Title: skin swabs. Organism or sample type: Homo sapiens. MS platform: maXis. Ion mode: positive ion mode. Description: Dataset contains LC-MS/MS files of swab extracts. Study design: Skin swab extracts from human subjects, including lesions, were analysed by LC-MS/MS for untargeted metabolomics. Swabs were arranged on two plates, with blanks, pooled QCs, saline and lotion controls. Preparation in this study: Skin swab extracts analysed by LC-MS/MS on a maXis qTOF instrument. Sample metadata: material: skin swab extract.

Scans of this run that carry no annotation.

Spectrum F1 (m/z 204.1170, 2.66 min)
# m/e | Height
76.0754 | 0.04
132.0957 | 0.04
145.0646 | 0.04
158.1162 | 1.00
158.1720 | 0.06
159.1253 | 0.08
186.1142 | 0.14
186.1451 | 0.05
187.0540 | 0.04
195.0501 | 0.04

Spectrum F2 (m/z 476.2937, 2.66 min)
# m/e | Height
89.0583 | 0.08
133.0856 | 0.27
148.0591 | 0.04
177.1121 | 0.12
221.1385 | 0.09
265.1608 | 0.04
459.2785 | 1.00
460.2850 | 0.22
461.2831 | 0.07
473.7547 | 0.03

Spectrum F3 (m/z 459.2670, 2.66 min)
# m/e | Height
89.0582 | 1.00
103.0245 | 0.19
133.0832 | 0.77
175.0929 | 0.19
177.1114 | 0.67
221.1385 | 0.52
265.1696 | 0.20
354.2140 | 0.27
410.2030 | 0.18
443.2197 | 0.20

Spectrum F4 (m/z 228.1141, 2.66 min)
# m/e | Height
98.0551 | 0.89
113.0194 | 1.00
151.0343 | 0.63

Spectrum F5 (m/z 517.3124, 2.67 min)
# m/e | Height
174.1114 | 0.24
218.1443 | 0.20
262.1600 | 0.28
306.1880 | 0.45
341.1051 | 0.14
350.2192 | 0.67
394.2440 | 0.31
499.2803 | 0.16
500.3062 | 1.00
501.3087 | 0.41

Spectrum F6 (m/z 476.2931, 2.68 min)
# m/e | Height
89.0588 | 0.07
133.0852 | 0.13
177.1115 | 0.11
221.1376 | 0.04
309.1978 | 0.02
371.2307 | 0.02
415.2457 | 0.03
459.2794 | 1.00
460.2815 | 0.22
461.2843 | 0.04

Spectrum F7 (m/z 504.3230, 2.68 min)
# m/e | Height
89.0597 | 0.13
132.1000 | 0.05
133.0867 | 0.08
217.1332 | 0.07
229.1207 | 0.08
249.1504 | 0.06
263.1718 | 0.11
387.9548 | 0.06
459.2808 | 1.00
460.2864 | 0.16

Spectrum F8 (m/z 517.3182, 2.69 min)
# m/e | Height
218.1349 | 0.27
219.1377 | 0.16
262.1663 | 0.35
306.1920 | 0.46
350.2155 | 0.57
394.2429 | 0.26
438.3535 | 0.15
482.2958 | 0.21
500.3120 | 1.00
501.3157 | 0.15

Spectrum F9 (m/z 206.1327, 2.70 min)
# m/e | Height
84.9573 | 0.53
127.8988 | 0.11
170.1153 | 0.36
171.1242 | 0.49
188.1268 | 1.00

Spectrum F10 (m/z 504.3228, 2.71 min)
# m/e | Height
133.0855 | 0.27
292.1735 | 0.10
318.1132 | 0.12
362.0952 | 0.11
371.2296 | 0.15
459.2815 | 1.00
460.2842 | 0.15
461.2928 | 0.15
486.2819 | 0.32
498.2556 | 0.11

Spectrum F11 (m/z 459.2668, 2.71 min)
# m/e | Height
89.0589 | 0.23
133.0852 | 1.00
177.1097 | 0.44
179.1280 | 0.08
203.0085 | 0.07
221.1369 | 0.15
265.1614 | 0.14
327.2046 | 0.10
341.1563 | 0.08
371.1627 | 0.08

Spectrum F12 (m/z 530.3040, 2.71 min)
# m/e | Height
204.1212 | 0.50
248.1514 | 0.79
264.1832 | 0.27
292.1754 | 1.00
293.1721 | 0.19
336.1980 | 0.79
380.2266 | 0.76
468.2696 | 0.24
502.3216 | 0.24
524.0370 | 0.24

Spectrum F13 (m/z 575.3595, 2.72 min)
# m/e | Height
204.1210 | 0.18
248.1482 | 0.45
336.2002 | 0.24
337.2084 | 0.12
380.2318 | 0.17
424.2440 | 0.12
468.2917 | 0.13
530.3190 | 1.00
531.3236 | 0.27
532.3323 | 0.11

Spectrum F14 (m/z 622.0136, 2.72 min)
# m/e | Height
272.0848 | 0.26
287.9471 | 0.29
309.9587 | 0.25
393.9672 | 1.00
457.9924 | 0.37
485.1642 | 0.25
552.2979 | 0.50
558.0241 | 0.28
619.3220 | 0.32
619.8766 | 0.39

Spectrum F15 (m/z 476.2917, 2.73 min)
# m/e | Height
133.0863 | 0.50
195.1488 | 0.19
231.9890 | 0.22
234.8714 | 0.17
357.7591 | 0.18
402.0817 | 0.17
459.2793 | 1.00
460.2770 | 0.41
473.2689 | 0.30
474.2747 | 0.21

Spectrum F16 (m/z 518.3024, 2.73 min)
# m/e | Height
103.0402 | 0.35
203.1393 | 0.30
313.1707 | 0.30
398.7399 | 0.32
422.0731 | 0.33
473.2702 | 0.55
474.2676 | 1.00
500.3220 | 0.39
501.3374 | 0.31
513.5820 | 0.37

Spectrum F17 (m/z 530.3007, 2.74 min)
# m/e | Height
116.0778 | 0.27
136.0748 | 0.37
176.1304 | 0.30
188.0910 | 0.30
218.1396 | 0.27
248.1491 | 0.36
292.1729 | 0.43
336.2083 | 1.00
369.3025 | 0.30
486.2809 | 0.28

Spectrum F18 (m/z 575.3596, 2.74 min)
# m/e | Height
99.0418 | 0.35
189.1057 | 0.50
204.1245 | 0.51
248.1453 | 0.41
303.0498 | 0.40
336.2018 | 0.43
424.2440 | 0.35
517.8885 | 0.39
530.3224 | 1.00
530.4069 | 0.35

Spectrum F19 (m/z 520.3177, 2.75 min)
# m/e | Height
130.0650 | 0.08
133.0838 | 0.21
177.1061 | 0.14
260.0702 | 0.08
503.3021 | 1.00
504.3011 | 0.09
505.3190 | 0.09
508.0208 | 0.08
518.0800 | 0.11
518.3221 | 0.37

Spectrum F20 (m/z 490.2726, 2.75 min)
# m/e | Height
133.0848 | 0.29
176.0335 | 0.21
178.1129 | 0.18
235.1192 | 0.25
286.9454 | 0.19
350.1190 | 0.20
470.2665 | 0.32
473.2646 | 0.90
486.8430 | 0.20
490.2784 | 1.00

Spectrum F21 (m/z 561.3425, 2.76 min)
# m/e | Height
218.1333 | 0.27
220.1532 | 0.11
248.1464 | 0.13
262.1671 | 0.17
306.1942 | 0.26
350.2172 | 0.30
438.2668 | 0.13
544.3339 | 1.00
545.3422 | 0.29
546.3378 | 0.12

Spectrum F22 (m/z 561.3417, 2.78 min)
# m/e | Height
218.1379 | 0.12
262.1656 | 0.24
263.1688 | 0.20
306.1881 | 0.69
307.2014 | 0.12
350.2180 | 0.46
394.2448 | 0.46
502.3225 | 0.12
544.3321 | 1.00
545.3382 | 0.46

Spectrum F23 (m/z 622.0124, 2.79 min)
# m/e | Height
164.9989 | 0.08
248.1511 | 0.15
292.1740 | 0.20
336.2073 | 0.12
352.2381 | 0.10
380.2338 | 0.12
424.2703 | 0.08
546.3567 | 0.12
574.3422 | 1.00
575.3492 | 0.48

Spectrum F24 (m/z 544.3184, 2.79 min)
# m/e | Height
262.1610 | 0.84
306.1871 | 1.00
350.2222 | 0.84
394.2470 | 0.84
498.4923 | 0.60
503.3271 | 0.57
530.3150 | 0.67
540.4128 | 0.56
541.2661 | 0.62
542.2579 | 0.55

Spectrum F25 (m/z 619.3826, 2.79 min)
# m/e | Height
248.1496 | 0.18
292.1773 | 0.25
293.1764 | 0.11
336.1988 | 0.31
337.2005 | 0.10
380.2293 | 0.10
424.2596 | 0.13
574.3425 | 1.00
575.3453 | 0.30
576.3517 | 0.10

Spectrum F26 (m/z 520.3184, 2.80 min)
# m/e | Height
89.0604 | 0.09
131.0711 | 0.02
133.0847 | 0.23
177.1124 | 0.15
265.1671 | 0.03
309.1886 | 0.02
459.2808 | 0.03
503.3064 | 1.00
504.3088 | 0.22
505.3071 | 0.04

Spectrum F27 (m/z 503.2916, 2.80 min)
# m/e | Height
89.0586 | 0.84
133.0856 | 1.00
177.1128 | 0.63
265.1647 | 0.28
283.1807 | 0.22
309.1952 | 0.42
337.1922 | 0.20
415.2556 | 0.20
459.2793 | 0.20
487.2900 | 0.32

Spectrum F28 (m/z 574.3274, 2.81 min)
# m/e | Height
160.0974 | 0.55
172.1184 | 0.31
249.1493 | 0.33
264.1809 | 0.31
292.1708 | 0.71
336.2024 | 1.00
337.2020 | 0.57
380.2244 | 0.33
530.3271 | 0.33
531.3178 | 0.34

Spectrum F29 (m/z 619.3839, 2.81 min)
# m/e | Height
264.1772 | 0.14
287.9464 | 0.13
292.1756 | 0.11
336.2037 | 0.29
475.9930 | 0.13
540.0062 | 0.22
556.3293 | 0.17
574.3420 | 1.00
575.3364 | 0.24
576.3499 | 0.11

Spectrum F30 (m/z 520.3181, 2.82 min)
# m/e | Height
103.0412 | 0.30
120.0894 | 0.32
133.0865 | 1.00
177.1107 | 0.48
280.0418 | 0.36
282.0768 | 0.32
459.2732 | 0.35
503.3031 | 0.87
504.3013 | 0.38
517.2833 | 0.47
